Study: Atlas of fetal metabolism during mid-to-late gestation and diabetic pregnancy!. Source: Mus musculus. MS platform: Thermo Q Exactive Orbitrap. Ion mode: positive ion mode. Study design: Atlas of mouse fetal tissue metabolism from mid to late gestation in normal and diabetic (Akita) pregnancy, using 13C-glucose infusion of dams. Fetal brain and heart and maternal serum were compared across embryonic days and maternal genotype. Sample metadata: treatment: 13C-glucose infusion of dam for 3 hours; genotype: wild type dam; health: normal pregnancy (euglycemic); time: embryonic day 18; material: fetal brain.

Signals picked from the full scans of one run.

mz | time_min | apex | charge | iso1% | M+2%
291.0673 | 12.08 | 1.3e4 | - | - | -
212.0326 | 12.08 | 1.2e4 | - | - | -
193.0011 | 12.08 | 1.1e4 | - | - | -
203.0519 | 12.08 | 1.1e4 | - | - | -
226.9354 | 12.08 | 9.4e3 | - | - | -
273.9587 | 12.08 | 7.7e3 | - | - | -
124.0035 | 12.08 | 5.5e3 | - | - | -
193.0941 | 12.13 | 5.0e4 | - | - | -
209.0682 | 12.13 | 3.0e4 | - | - | -
203.1496 | 12.13 | 1.6e4 | - | - | -
202.0678 | 12.13 | 1.0e4 | - | - | -
198.0003 | 12.13 | 8.7e3 | - | - | -
184.8884 | 12.13 | 6.6e3 | - | - | -
275.0897 | 12.20 | 2.0e4 | - | - | -
84.0797 | 12.20 | 1.4e4 | - | - | -
250.0498 | 12.26 | 1.2e5 | 1 | 8 | -
231.0683 | 12.26 | 3.5e4 | - | - | -
289.0398 | 12.26 | 1.8e4 | - | - | -
216.0657 | 12.26 | 1.1e4 | - | - | -
185.0679 | 12.31 | 7.7e4 | - | - | -
251.1340 | 12.31 | 7.1e4 | - | - | -
209.0740 | 12.31 | 6.5e4 | - | - | -
210.1078 | 12.31 | 5.2e4 | - | - | -
289.0521 | 12.31 | 4.4e4 | - | - | -
337.1684 | 12.31 | 4.3e4 | - | - | -
267.1116 | 12.31 | 4.0e4 | - | - | -
267.0704 | 12.31 | 3.6e4 | - | - | -
226.0853 | 12.31 | 3.4e4 | - | - | -
249.0662 | 12.31 | 3.2e4 | - | - | -
266.0775 | 12.31 | 2.7e4 | - | - | -
212.0707 | 12.31 | 2.5e4 | - | - | -
267.0579 | 12.31 | 2.2e4 | - | - | -
402.1626 | 12.31 | 2.1e4 | - | - | -
445.1628 | 12.31 | 1.3e4 | - | - | -
198.1228 | 12.31 | 1.1e4 | - | - | -
169.0857 | 12.31 | 9.3e3 | - | - | -
216.1224 | 12.31 | 9.1e3 | - | - | -
315.1987 | 12.37 | 1.4e5 | - | - | -
147.0945 | 12.37 | 1.4e5 | - | - | -
315.1863 | 12.37 | 8.6e4 | - | - | -
337.1806 | 12.37 | 7.3e4 | - | - | -
399.1426 | 12.37 | 3.3e4 | - | - | -
423.1809 | 12.37 | 3.3e4 | - | - | -
331.1635 | 12.37 | 3.2e4 | - | - | -
207.0501 | 12.37 | 2.5e4 | - | - | -
207.0912 | 12.37 | 2.3e4 | - | - | -
462.1441 | 12.37 | 1.1e4 | - | - | -
197.1527 | 12.37 | 1.1e4 | - | - | -
147.1609 | 12.42 | 1.4e5 | 1 | 10 | -
84.0811 | 12.42 | 1.3e5 | - | - | -
147.1369 | 12.42 | 9.3e4 | - | - | -
147.1039 | 12.42 | 9.2e4 | - | - | -
147.1200 | 12.42 | 7.8e4 | - | - | -
147.1218 | 12.42 | 6.2e4 | - | - | -
512.1458 | 12.42 | 5.9e4 | - | - | -
340.1881 | 12.42 | 5.0e4 | - | - | -
317.2170 | 12.42 | 4.3e4 | - | - | -
636.2537 | 12.42 | 3.8e4 | - | - | -
260.1705 | 12.42 | 3.7e4 | - | - | -
212.1329 | 12.42 | 2.7e4 | - | - | -
658.2463 | 12.42 | 2.5e4 | - | - | -
306.0804 | 12.42 | 2.2e4 | - | - | -
112.0755 | 12.42 | 1.9e4 | - | - | -
74.0235 | 12.42 | 1.7e4 | - | - | -
652.2313 | 12.42 | 1.5e4 | - | - | -
241.0848 | 12.42 | 1.2e4 | - | - | -
211.8476 | 12.42 | 1.1e4 | - | - | -
173.1087 | 12.42 | 1.1e4 | - | - | -
415.2091 | 12.42 | 7.8e3 | - | - | -
129.1019 | 12.47 | 9.8e4 | - | - | -
204.1336 | 12.47 | 3.2e4 | - | - | -
957.3282 | 12.47 | 2.4e4 | - | - | -
833.2082 | 12.47 | 2.2e4 | - | - | -
712.2608 | 12.47 | 2.1e4 | - | - | -
95.0605 | 12.47 | 1.9e4 | - | - | -
225.0891 | 12.47 | 1.7e4 | - | - | -
290.2675 | 12.47 | 1.7e4 | - | - | -
262.0493 | 12.47 | 1.4e4 | - | - | -
422.1821 | 12.47 | 1.2e4 | - | - | -
194.0440 | 12.52 | 9.2e4 | - | - | -
322.0555 | 12.52 | 7.9e4 | - | - | -
679.2670 | 12.52 | 7.2e4 | 1 | 28 | -
811.2225 | 12.52 | 5.5e4 | 1 | 47 | -
147.1015 | 12.52 | 3.8e4 | - | - | -
322.0078 | 12.52 | 3.7e4 | - | - | -
130.0493 | 12.52 | 3.3e4 | - | - | -
935.3526 | 12.52 | 3.3e4 | - | - | -
322.0499 | 12.52 | 3.2e4 | - | - | -
147.0849 | 12.52 | 2.6e4 | - | - | -
143.0810 | 12.52 | 2.3e4 | - | - | -
222.0389 | 12.52 | 1.6e4 | - | - | -
128.0703 | 12.52 | 1.3e4 | - | - | -
330.2007 | 12.52 | 1.0e4 | - | - | -
146.1170 | 12.52 | 9.9e3 | - | - | -
99.0554 | 12.52 | 9.0e3 | - | - | -
187.1070 | 12.52 | 8.9e3 | - | - | -
314.1778 | 12.52 | 8.4e3 | - | - | -
274.1747 | 12.52 | 7.9e3 | - | - | -
392.2856 | 12.52 | 7.8e3 | - | - | -
276.0701 | 12.58 | 1.4e5 | 1 | 11 | -
152.0467 | 12.58 | 1.0e5 | - | - | -
286.0544 | 12.58 | 9.8e4 | - | - | -
212.0543 | 12.58 | 9.3e4 | - | - | -
492.1803 | 12.58 | 8.3e4 | - | - | -
258.0596 | 12.58 | 6.9e4 | - | - | -
986.1916 | 12.58 | 6.3e4 | 1 | 52 | -
177.1015 | 12.58 | 5.8e4 | - | - | -
147.1242 | 12.58 | 5.8e4 | - | - | -
681.0981 | 12.58 | 5.7e4 | 1 | 23 | -
533.1623 | 12.58 | 5.5e4 | - | - | -
160.0749 | 12.58 | 5.4e4 | - | - | -
212.0097 | 12.58 | 4.5e4 | - | - | -
251.1591 | 12.58 | 3.7e4 | - | - | -
73.9023 | 12.58 | 3.6e4 | - | - | -
212.1078 | 12.58 | 3.6e4 | - | - | -
643.1430 | 12.58 | 2.9e4 | - | - | -
385.2425 | 12.58 | 2.8e4 | - | - | -
981.2389 | 12.58 | 2.8e4 | - | - | -
367.1328 | 12.58 | 2.6e4 | - | - | -
240.0492 | 12.58 | 2.5e4 | - | - | -
326.0885 | 12.58 | 2.5e4 | - | - | -
80.5181 | 12.58 | 2.5e4 | - | - | -
129.0169 | 12.58 | 2.0e4 | - | - | -
84.0439 | 12.58 | 1.9e4 | - | - | -
546.1568 | 12.58 | 1.9e4 | - | - | -
332.1838 | 12.58 | 1.8e4 | - | - | -
176.0334 | 12.58 | 1.6e4 | - | - | -
73.3517 | 12.58 | 1.6e4 | - | - | -
827.1943 | 12.58 | 1.6e4 | - | - | -
130.1020 | 12.58 | 1.4e4 | - | - | -
344.0351 | 12.58 | 1.4e4 | - | - | -
621.5661 | 12.58 | 1.4e4 | - | - | -
157.0854 | 12.58 | 1.1e4 | - | - | -
315.1481 | 12.58 | 9.4e3 | - | - | -
271.2255 | 12.58 | 8.7e3 | - | - | -
536.1633 | 12.58 | 8.0e3 | - | - | -
256.1644 | 12.63 | 1.3e5 | - | - | -
212.1279 | 12.63 | 1.1e5 | - | - | -
212.1026 | 12.63 | 7.5e4 | - | - | -
174.1231 | 12.63 | 7.1e4 | - | - | -
353.1174 | 12.63 | 7.1e4 | - | - | -
687.1083 | 12.63 | 6.2e4 | 1 | 35 | -
212.1774 | 12.63 | 5.7e4 | - | - | -
276.1945 | 12.63 | 5.4e4 | - | - | -
212.0631 | 12.63 | 5.3e4 | - | - | -
212.1372 | 12.63 | 3.8e4 | - | - | -
571.1180 | 12.63 | 3.3e4 | - | - | -
382.1987 | 12.63 | 3.1e4 | - | - | -
212.1139 | 12.63 | 3.0e4 | - | - | -
158.1728 | 12.63 | 3.0e4 | - | - | -
322.2318 | 12.63 | 2.8e4 | - | - | -
322.0171 | 12.63 | 2.7e4 | - | - | -
141.1129 | 12.63 | 2.5e4 | - | - | -
212.0491 | 12.63 | 2.5e4 | - | - | -
147.0972 | 12.63 | 2.3e4 | - | - | -
247.1771 | 12.63 | 2.3e4 | - | - | -
876.2093 | 12.63 | 2.1e4 | - | - | -
567.2483 | 12.63 | 1.8e4 | - | - | -
186.1230 | 12.63 | 1.6e4 | - | - | -
166.0490 | 12.63 | 1.5e4 | - | - | -
147.1399 | 12.63 | 1.3e4 | - | - | -
348.0704 | 12.63 | 1.2e4 | - | - | -
162.0755 | 12.63 | 1.1e4 | - | - | -
242.1568 | 12.63 | 1.1e4 | - | - | -
264.1580 | 12.63 | 8.4e3 | - | - | -
108.0807 | 12.63 | 7.6e3 | - | - | -
212.0128 | 12.69 | 1.0e5 | - | - | -
385.0709 | 12.69 | 6.7e4 | 1 | 22 | -
229.1535 | 12.69 | 4.0e4 | - | - | -
490.1489 | 12.69 | 3.6e4 | 1 | 42 | -
401.0482 | 12.69 | 3.2e4 | - | - | -
212.1730 | 12.69 | 3.1e4 | - | - | -
123.5940 | 12.69 | 3.0e4 | - | - | -
212.1168 | 12.69 | 2.8e4 | - | - | -
506.1267 | 12.69 | 2.6e4 | - | - | -
492.1379 | 12.69 | 2.1e4 | - | - | -
257.1789 | 12.69 | 1.8e4 | - | - | -
342.2008 | 12.69 | 1.5e4 | - | - | -
384.2189 | 12.69 | 1.2e4 | - | - | -
442.0209 | 12.69 | 1.2e4 | - | - | -
439.2089 | 12.69 | 1.2e4 | - | - | -
225.1221 | 12.69 | 1.0e4 | - | - | -
154.0857 | 12.69 | 1.0e4 | - | - | -
246.2417 | 12.69 | 9.1e3 | - | - | -
118.0881 | 12.69 | 8.7e3 | - | - | -
366.0389 | 12.75 | 9.5e4 | - | - | -
407.0526 | 12.75 | 3.1e4 | - | - | -
316.1604 | 12.75 | 1.7e4 | - | - | -
423.0299 | 12.75 | 1.4e4 | - | - | -
201.1588 | 12.75 | 1.4e4 | - | - | -
166.0970 | 12.75 | 1.2e4 | - | - | -
104.0425 | 12.75 | 1.0e4 | - | - | -
82.0141 | 12.75 | 9.2e3 | - | - | -
284.2935 | 12.75 | 8.8e3 | - | - | -
388.0208 | 12.81 | 2.8e4 | - | - | -
363.0446 | 12.81 | 1.2e4 | - | - | -
191.1271 | 12.81 | 1.0e4 | - | - | -
394.1872 | 12.81 | 9.0e3 | - | - | -
299.2566 | 12.81 | 8.7e3 | - | - | -
244.2258 | 12.81 | 7.7e3 | - | - | -
191.0759 | 12.85 | 1.1e5 | - | - | -
212.0587 | 12.85 | 8.3e4 | - | - | -
212.0741 | 12.85 | 4.2e4 | - | - | -
209.0740 | 12.85 | 4.0e4 | - | - | -
175.1020 | 12.85 | 3.6e4 | - | - | -
236.0722 | 12.85 | 3.0e4 | - | - | -
175.1343 | 12.85 | 2.4e4 | - | - | -
249.0660 | 12.85 | 2.0e4 | - | - | -
266.0773 | 12.85 | 1.7e4 | - | - | -
243.1365 | 12.85 | 1.7e4 | - | - | -
289.0520 | 12.85 | 1.5e4 | - | - | -
464.0155 | 12.85 | 1.3e4 | - | - | -
267.0703 | 12.85 | 1.2e4 | - | - | -
160.1075 | 12.85 | 9.5e3 | - | - | -
200.1828 | 12.85 | 8.9e3 | - | - | -
188.0912 | 12.85 | 8.7e3 | - | - | -
353.2055 | 12.85 | 8.2e3 | - | - | -
217.0811 | 12.85 | 7.3e3 | - | - | -
231.0682 | 12.91 | 2.6e4 | - | - | -
284.1954 | 12.91 | 1.1e4 | - | - | -
330.0715 | 12.91 | 1.1e4 | - | - | -
200.1638 | 12.91 | 9.8e3 | - | - | -
445.1626 | 12.91 | 8.8e3 | - | - | -
370.2319 | 12.91 | 8.3e3 | - | - | -
175.1103 | 12.97 | 1.5e5 | - | - | -
175.0562 | 12.97 | 1.4e5 | 1 | 8 | -
175.0937 | 12.97 | 1.1e5 | 1 | 8 | -
175.1383 | 12.97 | 2.7e4 | - | - | -
156.9900 | 12.97 | 1.0e4 | - | - | -
74.0234 | 12.97 | 8.4e3 | - | - | -
158.0918 | 13.02 | 1.3e5 | 1 | 10 | -
123.0401 | 13.02 | 1.2e5 | 1 | 14 | 14
178.1282 | 13.02 | 6.2e4 | - | - | -
238.1137 | 13.02 | 4.9e4 | - | - | -
219.1076 | 13.02 | 3.7e4 | - | - | -
70.0649 | 13.02 | 3.5e4 | - | - | -
349.2287 | 13.02 | 2.9e4 | - | - | -
295.0763 | 13.02 | 2.7e4 | - | - | -
254.0912 | 13.02 | 2.3e4 | - | - | -
130.0971 | 13.02 | 2.1e4 | - | - | -
213.0739 | 13.02 | 1.8e4 | - | - | -
371.2109 | 13.02 | 1.7e4 | - | - | -
179.1312 | 13.02 | 1.6e4 | - | - | -
253.0952 | 13.02 | 1.5e4 | - | - | -
245.1487 | 13.02 | 7.2e3 | - | - | -
103.0866 | 13.02 | 6.9e3 | - | - | -
175.1429 | 13.08 | 1.5e5 | 1 | 8 | -
146.1647 | 13.08 | 1.5e5 | 1 | 9 | -
219.0819 | 13.08 | 9.3e4 | - | - | -
175.1815 | 13.08 | 7.8e4 | - | - | -
175.0575 | 13.08 | 7.8e4 | 1 | 14 | -
175.1084 | 13.08 | 5.6e4 | - | - | -
237.0800 | 13.08 | 3.8e4 | - | - | -
257.1514 | 13.08 | 3.4e4 | - | - | -
175.0977 | 13.08 | 2.2e4 | - | - | -
317.0583 | 13.08 | 1.8e4 | - | - | -
259.0742 | 13.08 | 1.4e4 | - | - | -
179.0898 | 13.08 | 1.4e4 | - | - | -
354.0341 | 13.08 | 1.3e4 | - | - | -
174.9329 | 13.08 | 1.2e4 | - | - | -
211.1686 | 13.08 | 1.0e4 | - | - | -
193.0010 | 13.08 | 9.6e3 | - | - | -
235.0971 | 13.08 | 9.5e3 | - | - | -
180.9034 | 13.08 | 8.7e3 | - | - | -
391.0509 | 13.08 | 8.7e3 | - | - | -
182.1168 | 13.08 | 7.6e3 | - | - | -
153.0501 | 13.08 | 6.7e3 | - | - | -
73.0632 | 13.08 | 6.6e3 | - | - | -
81.0451 | 13.08 | 6.6e3 | - | - | -
176.9610 | 13.08 | 6.6e3 | - | - | -
118.1001 | 13.08 | 6.3e3 | - | - | -
175.1300 | 13.13 | 4.0e4 | - | - | -
212.1341 | 13.13 | 1.9e4 | - | - | -
198.0964 | 13.13 | 8.2e3 | - | - | -
226.1790 | 13.13 | 6.8e3 | - | - | -
175.1272 | 13.19 | 9.6e4 | - | - | -
255.0964 | 13.19 | 8.1e4 | 1 | 12 | -
175.1468 | 13.19 | 5.2e4 | 1 | 22 | -
218.9834 | 13.25 | 1.7e4 | - | - | -
336.9135 | 13.25 | 9.3e3 | - | - | -
92.0708 | 13.25 | 7.2e3 | - | - | -
78.9560 | 13.25 | 6.2e3 | - | - | -
142.0512 | 13.25 | 6.0e3 | - | - | -
118.0724 | 13.30 | 5.8e3 | - | - | -
240.9240 | 13.30 | 5.6e3 | - | - | -
406.2207 | 13.30 | 5.2e3 | - | - | -
262.9059 | 13.30 | 5.1e3 | - | - | -
142.9476 | 13.36 | 6.8e4 | - | - | -
201.9721 | 13.36 | 1.7e4 | - | - | -
178.9855 | 13.36 | 1.0e4 | - | - | -
154.9897 | 13.36 | 1.0e4 | - | - | -
187.1071 | 13.36 | 5.7e3 | - | - | -
342.1684 | 13.36 | 5.4e3 | - | - | -
203.0059 | 13.42 | 3.6e4 | - | - | -
166.0638 | 13.42 | 3.0e4 | - | - | -
212.0716 | 13.42 | 2.7e4 | - | - | -
165.0669 | 13.42 | 2.4e4 | - | - | -
252.1621 | 13.42 | 2.2e4 | - | - | -
239.1479 | 13.42 | 6.8e3 | - | - | -
447.3446 | 13.42 | 6.3e3 | - | - | -
143.0698 | 13.42 | 5.7e3 | - | - | -
164.0078 | 13.48 | 1.1e4 | - | - | -
187.0957 | 13.48 | 7.2e3 | - | - | -
225.0194 | 13.48 | 6.1e3 | - | - | -
213.1840 | 13.48 | 5.7e3 | - | - | -
166.1432 | 13.48 | 5.5e3 | - | - | -
451.1176 | 13.53 | 5.6e4 | 1 | 31 | 16
163.0323 | 13.53 | 2.8e4 | - | - | -
473.0996 | 13.53 | 2.4e4 | - | - | -
158.9214 | 13.53 | 9.7e3 | - | - | -
189.1478 | 13.53 | 8.5e3 | - | - | -
300.2005 | 13.53 | 7.3e3 | - | - | -
233.0978 | 13.53 | 7.0e3 | - | - | -
220.1767 | 13.53 | 5.9e3 | - | - | -
353.2051 | 13.53 | 5.9e3 | - | - | -
137.9798 | 13.53 | 5.7e3 | - | - | -
152.0700 | 13.53 | 5.7e3 | - | - | -
206.1384 | 13.53 | 5.4e3 | - | - | -
205.1176 | 13.53 | 5.2e3 | - | - | -
190.1311 | 13.59 | 3.9e4 | - | - | -
211.1160 | 13.59 | 2.6e4 | - | - | -
144.1126 | 13.59 | 2.3e4 | - | - | -
400.2217 | 13.59 | 2.1e4 | - | - | -
223.9535 | 13.59 | 2.0e4 | - | - | -
242.9984 | 13.59 | 1.5e4 | - | - | -
220.9243 | 13.59 | 1.4e4 | - | - | -
89.0712 | 13.59 | 7.9e3 | - | - | -
234.9170 | 13.59 | 7.0e3 | - | - | -
118.0498 | 13.59 | 6.7e3 | - | - | -
202.9171 | 13.59 | 6.4e3 | - | - | -
216.1587 | 13.59 | 6.2e3 | - | - | -
331.0007 | 13.59 | 6.1e3 | - | - | -
214.1792 | 13.59 | 6.0e3 | - | - | -
118.0903 | 13.59 | 5.6e3 | - | - | -
135.0800 | 13.59 | 5.3e3 | - | - | -
222.9200 | 13.65 | 1.5e4 | - | - | -
189.1639 | 13.65 | 1.3e4 | - | - | -
239.9314 | 13.65 | 9.3e3 | - | - | -
201.1117 | 13.65 | 8.5e3 | - | - | -
198.0066 | 13.65 | 6.1e3 | - | - | -
103.0867 | 13.65 | 6.0e3 | - | - | -
221.0225 | 13.65 | 5.8e3 | - | - | -
200.9673 | 13.65 | 5.4e3 | - | - | -
134.0444 | 13.65 | 5.2e3 | - | - | -
91.0540 | 13.65 | 5.0e3 | - | - | -
217.9492 | 13.70 | 1.6e4 | - | - | -
195.9734 | 13.70 | 6.5e3 | - | - | -
157.0796 | 13.70 | 5.7e3 | - | - | -
246.2418 | 13.70 | 5.4e3 | - | - | -
200.2003 | 13.70 | 5.2e3 | - | - | -
415.2091 | 13.76 | 7.1e3 | - | - | -
201.1228 | 13.82 | 5.8e3 | - | - | -
148.0792 | 13.82 | 4.6e3 | - | - | -
274.9580 | 13.88 | 9.4e4 | - | - | -
279.9135 | 13.88 | 4.9e4 | - | - | -
212.0570 | 13.88 | 2.9e4 | - | - | -
306.8507 | 13.88 | 1.5e4 | - | - | -
469.0187 | 13.88 | 1.1e4 | - | - | -
360.9043 | 13.88 | 1.1e4 | - | - | -
344.9272 | 13.88 | 9.8e3 | - | - | -
300.8427 | 13.88 | 9.1e3 | - | - | -
284.2935 | 13.88 | 7.4e3 | - | - | -
278.8607 | 13.88 | 6.9e3 | - | - | -
154.0857 | 13.88 | 5.8e3 | - | - | -
288.2517 | 13.88 | 4.8e3 | - | - | -
262.8870 | 13.94 | 9.1e4 | - | - | -
284.8688 | 13.94 | 5.0e4 | - | - | -
212.1792 | 13.94 | 2.2e4 | - | - | -
325.8950 | 13.94 | 1.4e4 | - | - | -
366.9090 | 13.94 | 1.2e4 | - | - | -
320.9269 | 13.94 | 8.8e3 | - | - | -
473.9740 | 13.94 | 8.6e3 | - | - | -
229.1986 | 13.94 | 6.8e3 | - | - | -
325.8827 | 13.94 | 6.1e3 | - | - | -
127.0750 | 13.94 | 4.9e3 | - | - | -
94.0653 | 13.94 | 4.5e3 | - | - | -
270.1799 | 14.00 | 7.7e3 | - | - | -
303.9010 | 14.00 | 5.7e3 | - | - | -
104.0592 | 14.00 | 5.0e3 | - | - | -
161.0916 | 14.05 | 4.5e3 | - | - | -
232.1169 | 14.12 | 5.8e3 | - | - | -
212.1248 | 14.17 | 2.6e4 | - | - | -
212.0713 | 14.17 | 1.7e4 | - | - | -
212.1170 | 14.23 | 1.9e4 | - | - | -
143.0698 | 14.23 | 5.5e3 | - | - | -
337.8975 | 14.29 | 1.5e5 | - | - | -
354.9239 | 14.29 | 1.1e5 | - | - | -
342.8529 | 14.29 | 4.4e4 | - | - | -
359.8793 | 14.29 | 4.2e4 | - | - | -
364.8347 | 14.29 | 3.4e4 | - | - | -
400.8937 | 14.29 | 1.8e4 | - | - | -
386.8163 | 14.29 | 1.3e4 | - | - | -
405.8484 | 14.29 | 1.1e4 | - | - | -
212.1210 | 14.29 | 1.1e4 | - | - | -
117.1021 | 14.29 | 7.1e3 | - | - | -
342.2006 | 14.29 | 5.9e3 | - | - | -
177.0854 | 14.29 | 4.7e3 | - | - | -
230.1739 | 14.29 | 4.7e3 | - | - | -
468.8562 | 14.35 | 6.8e3 | - | - | -
128.0815 | 14.35 | 4.9e3 | - | - | -
